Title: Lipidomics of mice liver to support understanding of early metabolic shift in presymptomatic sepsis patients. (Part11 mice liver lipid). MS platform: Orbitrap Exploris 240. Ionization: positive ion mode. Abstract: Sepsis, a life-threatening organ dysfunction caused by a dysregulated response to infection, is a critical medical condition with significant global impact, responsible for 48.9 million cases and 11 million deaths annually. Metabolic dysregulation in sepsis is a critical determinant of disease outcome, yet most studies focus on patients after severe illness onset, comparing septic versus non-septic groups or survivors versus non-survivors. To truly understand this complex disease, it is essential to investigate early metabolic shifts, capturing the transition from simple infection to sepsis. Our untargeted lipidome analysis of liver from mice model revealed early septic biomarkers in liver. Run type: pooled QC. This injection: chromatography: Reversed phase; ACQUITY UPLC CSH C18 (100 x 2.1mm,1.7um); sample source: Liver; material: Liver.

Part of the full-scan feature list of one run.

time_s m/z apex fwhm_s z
862 772.274 1.6e6 4 1
862 1480.241 1.2e6 25 -
862 1476.242 1.2e6 24 -
862 693.688 9.5e5 3 1
862 738.597 5.0e5 3 -
862 732.581 3.4e5 3 -
862 870.695 3.3e5 5 -
862 1374.366 3.2e5 4 -
862 1334.213 3.5e5 7 -
862 1161.286 3.1e5 5 -
863 1292.214 8.7e5 3 1
864 892.244 3.2e6 4 1
864 604.603 3.2e6 4 1
864 695.703 2.7e6 4 1
864 660.569 1.1e6 4 1
864 1481.241 9.0e5 25 1
864 1176.210 6.4e5 4 1
864 834.680 6.2e5 4 1
864 812.696 6.1e5 4 1
864 1306.400 6.0e5 6 1
864 1234.261 5.7e5 3 1
864 681.687 5.1e5 4 -
864 1282.368 3.8e5 6 -
864 692.619 3.4e5 3 -
864 948.307 3.2e5 3 1
864 1477.242 1.6e6 20 1
864 1233.274 7.4e5 3 -
864 991.407 5.1e5 3 -
864 990.408 4.3e5 3 -
864 1180.207 3.2e5 3 -
865 1256.436 7.9e5 3 1
865 1235.331 3.8e5 4 -
866 907.260 3.8e6 3 1
866 1322.323 3.6e6 18 -
866 906.259 3.5e6 4 -
866 1262.354 2.2e6 4 1
866 1387.287 1.8e6 16 1
866 1295.287 6.7e5 5 -
866 656.583 4.8e5 8 -
866 628.195 3.8e5 51 -
866 570.458 3.2e5 7 -
866 1372.661 8.5e5 4 -
866 1439.459 8.0e5 3 1
866 342.103 7.6e5 4 -
866 1477.342 4.4e5 10 -
866 526.432 4.3e5 405 -
866 223.064 4.1e5 9 -
866 1252.228 4.0e5 9 -
866 614.484 4.0e5 6 -
866 1249.336 3.7e5 4 1
866 703.215 3.2e5 7 -
866 281.051 3.2e5 4 -
866 239.149 3.1e5 12 -
866 519.139 2.9e5 5 -
867 1389.308 3.8e6 4 1
867 1369.212 3.5e6 3 1
867 1368.605 3.4e6 3 1
867 1368.164 3.3e6 4 1
867 1372.160 3.1e6 4 -
867 1369.559 2.6e6 5 1
867 1395.398 2.1e6 4 -
867 1370.099 2.1e6 4 2
867 1333.345 2.0e6 3 1
867 359.028 1.9e6 4 1
867 355.070 1.7e6 4 -
867 1409.409 1.5e6 5 -
867 1370.663 1.5e6 4 2
867 1353.358 1.3e6 3 1
867 299.062 1.3e6 4 -
867 285.010 1.2e6 4 -
867 203.086 1.1e6 4 -
867 268.978 1.1e6 4 -
867 1372.096 1.1e6 3 2
867 1394.401 1.0e6 3 -
867 1370.725 9.3e5 5 -
867 1126.390 9.1e5 4 1
867 1420.391 8.7e5 4 1
867 445.120 8.5e5 4 -
867 1328.320 7.7e5 14 1
867 342.720 6.7e5 3 -
867 342.353 6.6e5 4 2
867 1113.343 6.3e5 3 -
867 342.470 5.7e5 3 -
867 342.603 5.7e5 5 2
867 484.385 5.1e5 5 -
867 342.339 5.1e5 4 -
867 1310.399 5.0e5 6 -
867 342.089 4.9e5 3 -
867 308.026 4.8e5 3 -
867 1224.340 4.8e5 13 -
867 342.589 4.7e5 4 -
867 1084.303 4.5e5 5 1
867 225.043 4.5e5 4 -
867 1236.321 4.4e5 10 1
867 343.089 4.1e5 3 -
867 429.089 4.1e5 4 -
867 638.656 3.9e5 18 -
867 372.102 3.8e5 6 -
867 701.525 3.6e5 6 -
867 220.935 3.3e5 100 -
867 304.300 3.2e5 19 -
868 818.263 6.5e5 5 -
868 1382.396 5.9e5 3 1
868 1099.359 5.5e5 3 1
868 1102.214 5.2e5 6 -
868 1438.460 4.6e5 3 -
868 438.379 4.4e5 10 -
868 804.488 3.7e5 10 -
868 704.213 3.6e5 3 -
868 1419.381 3.6e5 4 -
868 1313.300 3.0e5 10 -
868 1472.339 7.6e5 25 -
868 1098.356 4.5e5 3 -
868 740.221 3.1e5 5 -
869 1473.338 1.1e6 31 1
869 1100.215 4.8e5 6 -
869 549.507 4.5e5 25 -
870 702.214 4.3e5 16 -
870 1294.285 5.8e5 20 -
870 1431.345 3.6e5 5 1
871 1040.245 4.6e5 3 1
871 569.433 4.1e5 10 -
871 1350.432 3.2e5 3 1
872 1235.364 1.5e6 3 1
872 592.676 1.4e6 4 1
872 1234.362 1.1e6 3 -
872 1264.395 8.3e5 3 -
872 1296.284 6.5e5 18 1
873 650.644 1.5e6 4 1
873 672.626 1.1e6 5 1
873 962.321 1.0e6 3 1
873 1370.280 5.6e5 5 -
873 1403.242 3.0e5 6 -
873 1359.311 1.7e6 20 1
873 524.459 1.3e6 6 1
873 1362.305 4.2e5 27 -
873 1251.231 3.6e5 10 -
874 845.278 6.6e5 5 1
874 844.278 5.9e5 3 -
874 213.164 5.0e5 5 -
874 624.629 4.4e5 5 -
874 646.610 3.2e5 3 -
875 890.319 4.2e6 4 1
875 203.086 1.4e6 3 -
875 1229.399 1.1e6 4 -
875 355.070 7.5e5 4 -
875 1429.380 6.0e5 3 -
875 1432.375 4.5e5 3 -
875 227.450 3.8e5 5 -
875 1417.373 3.3e5 5 -
875 1424.269 3.1e5 6 -
875 682.178 2.9e5 5 -
875 1216.402 4.1e6 4 1
875 1230.412 2.4e6 4 1
875 1190.194 1.1e6 3 -
875 1111.288 8.9e5 4 1
875 1361.308 7.7e5 21 -
875 359.029 7.1e5 4 -
875 285.009 5.6e5 3 -
875 268.978 5.5e5 4 -
875 1173.353 4.2e5 3 1
875 556.442 3.9e5 5 -
875 297.098 3.3e5 3 -
875 308.026 3.1e5 5 -
875 852.250 2.9e5 8 -
875 1075.306 2.9e5 29 -
876 1356.318 2.2e6 15 1
876 1215.385 1.1e6 3 -
876 1354.335 1.0e6 5 1
876 1251.335 3.5e5 6 -
876 1214.389 3.1e5 3 -
877 1263.366 3.1e6 5 1
877 1130.329 9.6e5 3 1
877 832.278 9.3e5 3 -
877 834.276 6.5e5 4 1
877 1234.328 5.6e5 3 1
877 1134.329 4.7e5 3 -
877 722.528 4.1e5 27 -
877 1248.343 3.9e5 7 1
877 1298.284 3.5e5 11 -
877 1204.314 4.3e6 4 1
877 1260.376 1.1e6 4 1
878 1086.343 7.8e5 3 -
878 1381.418 4.4e5 7 1
879 618.619 8.7e5 4 1
879 1084.346 6.4e5 3 1
879 674.585 3.7e5 4 -
879 636.629 2.7e6 4 1
879 658.611 2.5e6 4 1
879 1056.276 2.1e6 4 1
879 709.718 6.9e5 3 1
879 570.458 3.3e5 8 -
880 1484.441 3.5e6 4 1
880 1442.168 2.2e6 3 1
880 1428.374 9.4e5 4 1
880 1407.364 8.7e5 3 1
880 1444.705 7.6e5 3 -
880 1332.451 7.0e5 3 1
880 1427.368 6.1e5 4 -
880 1444.031 5.0e5 4 -
